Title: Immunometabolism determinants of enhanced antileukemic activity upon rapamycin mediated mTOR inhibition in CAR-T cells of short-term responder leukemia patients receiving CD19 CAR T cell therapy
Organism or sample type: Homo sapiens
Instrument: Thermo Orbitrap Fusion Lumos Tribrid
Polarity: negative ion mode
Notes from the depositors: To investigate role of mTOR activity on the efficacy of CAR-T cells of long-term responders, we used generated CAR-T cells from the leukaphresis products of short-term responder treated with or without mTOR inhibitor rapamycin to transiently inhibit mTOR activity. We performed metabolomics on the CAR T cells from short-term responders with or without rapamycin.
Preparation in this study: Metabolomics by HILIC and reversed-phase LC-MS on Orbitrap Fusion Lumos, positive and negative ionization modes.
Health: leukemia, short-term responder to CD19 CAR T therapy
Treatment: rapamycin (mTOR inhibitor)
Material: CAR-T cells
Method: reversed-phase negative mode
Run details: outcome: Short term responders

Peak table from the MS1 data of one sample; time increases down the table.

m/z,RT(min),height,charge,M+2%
398.8867,1.92,1.3e5,-,-
437.8931,1.92,1.1e5,-,-
494.8160,1.92,1.0e5,-,-
309.8797,1.92,8.9e4,-,-
405.8948,1.92,8.2e4,-,-
328.9038,1.92,8.0e4,-,-
575.8632,1.93,5.8e5,1,-
538.8734,1.93,5.5e5,1,8
692.7908,1.93,5.0e5,1,-
371.9009,1.93,3.2e5,1,-
394.8905,1.93,2.7e5,-,-
382.9401,1.93,2.4e5,-,-
505.8802,1.93,2.3e5,-,-
624.8037,1.93,1.9e5,-,-
760.7781,1.93,1.4e5,-,-
400.9035,1.93,1.2e5,-,-
532.8659,1.93,1.2e5,-,-
409.8982,1.93,1.2e5,-,-
683.8433,1.93,1.1e5,-,-
334.9113,1.93,1.1e5,-,-
397.8260,1.93,1.1e5,-,-
316.8744,1.93,8.9e4,-,-
514.8929,1.93,7.8e4,-,-
478.9223,1.94,5.1e5,1,-
828.7655,1.94,3.7e5,1,-
343.9061,1.94,3.3e5,1,-
396.8912,1.94,3.0e5,-,-
362.9409,1.94,1.6e5,1,17
258.9158,1.94,1.4e5,-,-
674.8486,1.94,1.2e5,-,-
326.9033,1.94,1.1e5,-,-
210.9625,1.94,1.1e5,-,-
335.8742,1.94,9.8e4,-,-
614.7750,1.94,7.8e4,-,-
547.8683,1.95,1.8e5,-,-
378.9185,1.95,1.4e5,-,-
565.8344,1.95,1.0e5,-,-
489.8708,1.95,9.8e4,-,-
260.9162,1.95,9.7e4,-,-
427.8642,1.95,9.5e4,-,-
384.9356,1.96,5.2e5,1,6
361.8724,1.96,2.6e5,-,-
333.8774,1.96,2.5e5,-,-
520.9107,1.96,1.1e5,-,-
411.8549,1.96,8.1e4,-,-
363.8693,1.96,7.8e4,-,-
277.8212,1.97,1.8e5,-,-
333.8386,1.97,1.1e5,-,-
488.8288,1.97,8.0e4,-,-
401.8855,1.97,7.7e4,-,-
349.8481,1.97,7.3e4,-,-
273.8272,1.98,6.0e5,-,-
293.8849,1.98,9.4e4,-,-
275.8241,1.99,6.2e5,-,-
376.9991,1.99,1.4e5,-,-
340.9453,1.99,1.2e5,-,-
264.0103,1.99,8.0e4,-,-
285.8530,2.00,1.7e5,-,-
398.9811,2.00,8.1e4,-,-
366.8930,2.00,7.4e4,-,-
272.9578,2.01,5.6e5,-,-
196.0228,2.01,4.8e5,1,-
227.9604,2.01,3.0e5,-,-
279.0598,2.01,1.3e5,-,-
185.9940,2.01,1.3e5,-,-
389.8855,2.01,1.2e5,-,-
288.8770,2.01,1.1e5,-,-
267.9531,2.01,1.1e5,-,-
252.9006,2.01,1.0e5,-,-
298.8828,2.01,9.3e4,-,-
235.9679,2.01,8.6e4,-,-
247.9942,2.01,8.5e4,-,-
309.9896,2.01,8.0e4,-,-
228.9679,2.01,7.3e4,-,-
229.9605,2.01,7.1e4,-,-
283.8559,2.02,2.9e5,-,-
262.9289,2.02,1.6e5,-,-
290.8740,2.02,1.1e5,-,-
322.9404,2.02,1.1e5,-,-
231.8849,2.03,2.3e5,-,-
213.9186,2.03,1.7e5,-,-
248.0541,2.03,9.7e4,-,-
233.8820,2.03,7.2e4,-,-
180.0667,2.04,2.4e5,1,-
241.9136,2.04,1.3e5,-,-
118.9268,2.05,2.1e5,-,-
658.9866,2.05,9.4e4,1,-
148.9188,2.05,7.7e4,-,-
628.0568,2.05,7.4e4,-,-
247.9626,2.06,7.4e4,-,-
565.0479,2.07,6.1e5,-,-
261.8509,2.07,5.2e5,1,-
174.9561,2.07,4.8e5,1,-
197.9024,2.07,2.5e5,-,-
307.8562,2.07,2.3e5,-,-
146.9234,2.07,2.0e5,-,-
243.0622,2.07,1.9e5,-,-
231.9318,2.07,1.7e5,-,-
163.8975,2.07,1.7e5,-,-
309.8566,2.07,1.6e5,-,-
158.9786,2.07,1.6e5,1,16
170.9415,2.07,1.5e5,-,-
172.9372,2.07,1.1e5,-,-
329.8386,2.07,1.1e5,-,-
205.9358,2.07,1.1e5,-,-
199.8990,2.07,9.7e4,-,-
201.8021,2.07,7.9e4,-,-
239.9030,2.08,4.0e5,-,-
227.8945,2.08,3.6e5,-,-
135.9020,2.08,2.5e5,-,-
229.8743,2.08,1.6e5,-,-
219.8455,2.08,1.3e5,-,-
237.9305,2.08,9.4e4,-,-
378.7786,2.08,9.3e4,-,-
350.8585,2.08,9.2e4,-,-
137.8990,2.08,8.6e4,-,-
179.9363,2.08,7.8e4,-,-
664.0569,2.08,7.7e4,1,-
257.9136,2.09,1.4e5,-,-
315.8640,2.09,1.3e5,-,-
206.9727,2.09,1.1e5,-,-
275.8797,2.09,1.1e5,-,-
633.1270,2.09,9.9e4,1,-
251.8222,2.09,8.0e4,-,-
217.8655,2.10,5.2e5,-,-
125.8732,2.10,2.5e5,-,-
184.9160,2.10,8.1e4,-,-
146.9386,2.11,4.9e5,-,-
233.9309,2.11,3.6e5,-,-
127.8703,2.11,1.7e5,-,-
157.8631,2.11,1.6e5,-,-
180.8997,2.11,1.5e5,-,-
101.9411,2.11,1.4e5,-,-
342.8250,2.11,1.3e5,-,-
119.9075,2.11,1.3e5,-,-
197.9401,2.11,1.2e5,-,-
566.0512,2.11,1.1e5,-,-
194.9245,2.11,9.9e4,-,-
224.8613,2.11,8.2e4,-,-
173.9262,2.12,3.0e5,-,-
420.8415,2.12,2.4e5,1,-
209.8338,2.12,2.4e5,-,-
285.9086,2.12,2.3e5,1,-
196.9410,2.12,1.4e5,-,-
209.9268,2.12,1.2e5,-,-
102.9488,2.12,1.1e5,-,-
356.8306,2.12,1.0e5,-,-
265.8509,2.12,9.7e4,-,-
159.8602,2.12,9.2e4,-,-
219.8626,2.12,9.1e4,-,-
221.8425,2.12,8.5e4,-,-
199.9362,2.12,8.2e4,-,-
365.8845,2.12,7.3e4,-,-
144.9235,2.13,4.3e5,-,-
236.9290,2.13,2.5e5,-,-
129.9363,2.13,2.3e5,-,-
161.8500,2.13,7.9e4,-,-
100.9336,2.14,3.3e5,-,-
450.8824,2.16,8.7e4,-,-
155.8657,2.16,8.4e4,-,-
255.9381,2.17,4.8e5,1,-
382.8946,2.17,3.0e5,1,-
333.9546,2.17,1.4e5,-,-
305.9207,2.17,1.4e5,-,-
288.9568,2.17,7.5e4,-,-
237.9720,2.18,2.7e5,-,-
315.9495,2.18,2.6e5,-,-
189.0319,2.19,5.8e5,1,-
363.9954,2.19,2.3e5,-,-
271.9328,2.19,2.2e5,-,-
412.9357,2.19,2.2e5,1,-
222.9695,2.19,2.0e5,-,-
263.9716,2.19,1.9e5,-,-
218.9484,2.19,9.8e4,-,-
189.0194,2.19,8.6e4,-,-
224.9651,2.19,7.6e4,-,-
327.8686,2.20,9.5e4,-,-
197.8080,2.21,6.9e5,-,-
134.8946,2.21,3.6e5,-,-
241.0034,2.21,3.3e5,-,-
249.9034,2.21,1.6e5,-,-
370.0082,2.21,1.5e5,-,-
339.0787,2.21,1.5e5,-,-
391.9903,2.21,1.4e5,1,35
261.9725,2.21,1.3e5,-,-
116.9327,2.21,1.1e5,-,-
322.9935,2.21,9.7e4,-,-
218.9746,2.21,9.6e4,-,-
202.9779,2.21,9.5e4,-,-
143.0263,2.21,8.4e4,-,-
386.9856,2.21,7.9e4,-,-
618.0137,2.21,7.6e4,-,-
204.9670,2.21,7.3e4,-,-
331.9846,2.22,5.9e5,1,30
287.0602,2.22,5.8e5,1,-
291.8920,2.22,5.7e5,1,-
299.0160,2.22,5.7e5,1,39
260.9622,2.22,5.6e5,1,-
195.8110,2.22,5.4e5,-,-
294.0125,2.22,4.7e5,-,-
462.0239,2.22,4.6e5,1,-
102.0276,2.22,4.4e5,-,-
318.9977,2.22,3.8e5,1,62
199.8050,2.22,3.4e5,-,-
593.0235,2.22,3.2e5,1,-
327.0056,2.22,2.8e5,1,-
210.9404,2.22,2.6e5,-,-
353.9666,2.22,2.5e5,1,32
281.0431,2.22,2.4e5,-,-
615.0055,2.22,2.3e5,1,14
471.9792,2.22,2.3e5,1,65
403.0953,2.22,2.3e5,-,-
409.1123,2.22,2.1e5,1,-
421.0681,2.22,2.1e5,1,40
479.9871,2.22,2.0e5,1,-
516.9766,2.22,1.9e5,1,-
309.0423,2.22,1.6e5,-,-
415.9671,2.22,1.6e5,-,-
303.0260,2.22,1.6e5,-,-
279.8906,2.22,1.5e5,-,-
153.8686,2.22,1.4e5,-,-
281.0521,2.22,1.4e5,-,-
435.9260,2.22,1.1e5,-,-
506.9478,2.22,9.5e4,1,25
395.9331,2.22,8.7e4,-,-
243.9140,2.22,8.6e4,-,-
292.0134,2.22,8.5e4,-,-
544.9716,2.22,8.1e4,-,-
295.0199,2.22,7.6e4,-,-
304.0277,2.22,7.6e4,-,-
326.0190,2.22,7.3e4,-,-
289.8970,2.22,7.1e4,-,-
295.0016,2.23,2.8e5,-,-
264.0719,2.23,2.2e5,-,-
219.0214,2.23,1.7e5,-,-
267.0542,2.23,1.2e5,-,-
116.9320,2.23,1.1e5,-,-
327.0489,2.23,8.5e4,-,-
439.0355,2.23,8.1e4,-,-
272.9406,2.23,7.7e4,-,-
228.9771,2.24,6.2e5,1,-
119.0322,2.25,2.2e5,-,-
204.9968,2.25,1.8e5,-,-
176.9794,2.25,1.6e5,-,-
118.0257,2.25,7.4e4,-,-
264.9603,2.25,7.3e4,-,-
117.0193,2.26,3.3e5,-,-
291.9826,2.26,7.3e4,-,-
179.0031,2.28,1.9e5,-,-
320.0625,2.28,9.3e4,-,-
257.8193,2.29,2.8e5,-,-
255.8223,2.29,2.7e5,-,-
211.0139,2.29,2.3e5,-,-
257.9351,2.29,1.4e5,-,-
259.8163,2.29,8.3e4,-,-
134.8947,2.30,3.0e5,-,-
136.8917,2.30,1.0e5,-,-
450.8822,2.30,9.3e4,-,-
132.9235,2.31,2.0e5,-,-
341.1328,2.32,2.5e5,1,-
163.8975,2.33,1.7e5,-,-
119.9075,2.33,1.5e5,-,-
115.9208,2.34,4.5e5,1,-
261.8509,2.34,4.4e5,-,-
219.8455,2.34,1.2e5,-,-
342.8250,2.34,1.1e5,-,-
159.8602,2.34,1.1e5,-,-
224.8613,2.34,7.8e4,-,-
209.8337,2.35,2.7e5,-,-
241.8920,2.35,2.6e5,-,-
146.9234,2.35,1.7e5,-,-
194.9244,2.35,9.5e4,-,-
233.9309,2.36,3.6e5,-,-
265.8509,2.36,9.9e4,-,-
136.9098,2.36,8.1e4,-,-
163.8470,2.36,7.4e4,-,-
217.8655,2.37,5.6e5,-,-
227.8944,2.38,3.5e5,-,-
197.9025,2.38,2.4e5,-,-
231.9318,2.38,1.9e5,-,-
229.8743,2.38,1.8e5,-,-
329.8386,2.38,1.0e5,-,-
199.8991,2.38,9.0e4,-,-
221.8425,2.38,8.7e4,-,-
137.8991,2.38,8.2e4,-,-
101.9411,2.41,1.5e5,-,-
275.0097,2.41,1.1e5,-,-
276.0175,2.41,9.4e4,-,-
173.9262,2.42,3.5e5,-,-
129.9364,2.42,2.6e5,-,-
127.8703,2.42,1.6e5,-,-
219.8626,2.42,9.5e4,-,-
135.9021,2.44,2.5e5,-,-
164.9571,2.44,1.3e5,-,-
184.9160,2.44,7.9e4,-,-
125.8732,2.45,2.6e5,-,-
209.9268,2.45,1.4e5,-,-
205.9358,2.45,1.0e5,-,-
378.7785,2.45,7.4e4,-,-
157.8631,2.46,1.8e5,-,-
309.8566,2.46,1.4e5,-,-
148.9188,2.46,7.1e4,-,-
352.8537,2.47,6.8e5,-,-
161.8500,2.47,7.5e4,-,-
420.8414,2.48,2.5e5,-,-
192.9289,2.49,2.3e5,-,-
275.8796,2.49,1.1e5,-,-
350.8584,2.49,9.2e4,-,-
180.8997,2.50,1.5e5,-,-
285.9085,2.51,2.7e5,-,-
118.9268,2.51,1.6e5,-,-
665.1833,2.52,8.5e4,-,-
236.9288,2.53,2.5e5,-,-
356.8306,2.54,1.2e5,-,-
239.9030,2.55,4.3e5,-,-
303.9137,2.55,1.3e5,-,-
237.9304,2.55,9.5e4,-,-
488.8285,2.55,7.4e4,-,-
307.8561,2.56,2.4e5,-,-
118.9268,2.56,1.5e5,-,-
179.9364,2.56,8.0e4,-,-
312.0951,2.58,1.6e5,1,-
134.0472,2.58,1.0e5,-,-
275.0097,2.62,1.0e5,-,-
284.0254,2.62,9.2e4,-,-
276.0174,2.63,1.1e5,-,-
118.9268,2.71,1.4e5,1,-
424.8183,2.71,7.4e4,-,-
118.9269,2.75,1.3e5,-,-
161.0456,2.81,1.0e5,-,-
365.8846,2.82,9.0e4,-,-
315.8640,2.87,1.6e5,-,-
257.9135,2.89,1.7e5,-,-
146.9386,2.95,5.4e5,-,-
282.0843,2.99,3.0e5,1,-
375.8434,3.03,7.2e4,-,-
118.9268,3.05,1.2e5,-,-
102.9488,3.05,1.2e5,-,-
235.9439,3.07,1.6e5,-,-
281.9499,3.07,1.6e5,-,-
253.9551,3.07,8.2e4,-,-
271.9212,3.07,7.5e4,-,-
225.9157,3.08,7.3e4,-,-
401.9672,3.11,8.7e4,1,33
325.0322,3.11,8.1e4,-,-
335.0610,3.12,5.4e5,1,-
411.9961,3.12,4.8e5,1,4
135.0312,3.12,1.2e5,-,-
303.0503,3.12,9.9e4,-,-
403.0484,3.13,7.7e4,-,-
118.9268,3.19,9.8e4,-,-
118.9268,3.24,1.1e5,-,-
371.9009,3.42,1.1e5,-,-
118.9268,3.45,9.2e4,-,-
158.9786,3.56,2.1e5,-,-
118.9268,3.57,9.9e4,-,-
118.9268,3.62,8.3e4,-,-
118.9269,3.68,8.0e4,-,-
129.0194,3.79,7.1e4,-,-
118.9269,3.91,7.9e4,-,-
118.9268,4.03,7.7e4,-,-
118.9269,4.11,7.7e4,-,-
242.9434,4.24,1.1e5,-,-
132.8679,4.74,7.3e4,-,-
258.9157,4.74,1.2e5,-,-
209.0604,4.76,8.4e4,-,-
178.9779,4.83,1.4e5,-,-
248.9188,4.93,1.4e5,-,-
188.9077,4.99,1.1e5,-,-
160.8422,5.07,1.7e5,-,-
162.8392,5.07,1.5e5,-,-
170.8710,5.08,8.4e4,-,-
300.9766,5.16,1.3e5,-,-
378.9926,5.18,9.8e4,1,32
359.9800,5.18,8.7e4,1,-
309.9977,5.20,5.6e5,-,-
356.0031,5.20,1.8e5,1,-
313.0060,5.20,1.2e5,-,-
200.9653,5.21,7.5e4,-,-
103.9203,5.24,1.8e5,-,-
279.0553,5.24,1.7e5,-,-
247.9976,5.24,1.7e5,1,-
387.0007,5.24,1.1e5,-,-
439.0902,5.25,6.9e5,1,-
123.9464,5.25,2.8e5,-,-
447.1267,5.25,2.4e5,1,-
266.0076,5.25,2.4e5,1,-
301.0501,5.25,1.8e5,1,-
420.0462,5.25,1.7e5,-,-
355.1155,5.25,1.6e5,1,-
498.0620,5.25,1.5e5,-,-
141.9126,5.25,1.3e5,-,-
421.1273,5.25,1.2e5,-,-
317.0181,5.25,1.2e5,-,-
254.0076,5.25,1.1e5,-,-
251.9920,5.25,1.1e5,-,-
318.0174,5.25,1.0e5,-,-
384.0689,5.25,1.0e5,1,-
435.0782,5.25,9.8e4,-,-
104.9281,5.25,8.2e4,-,-
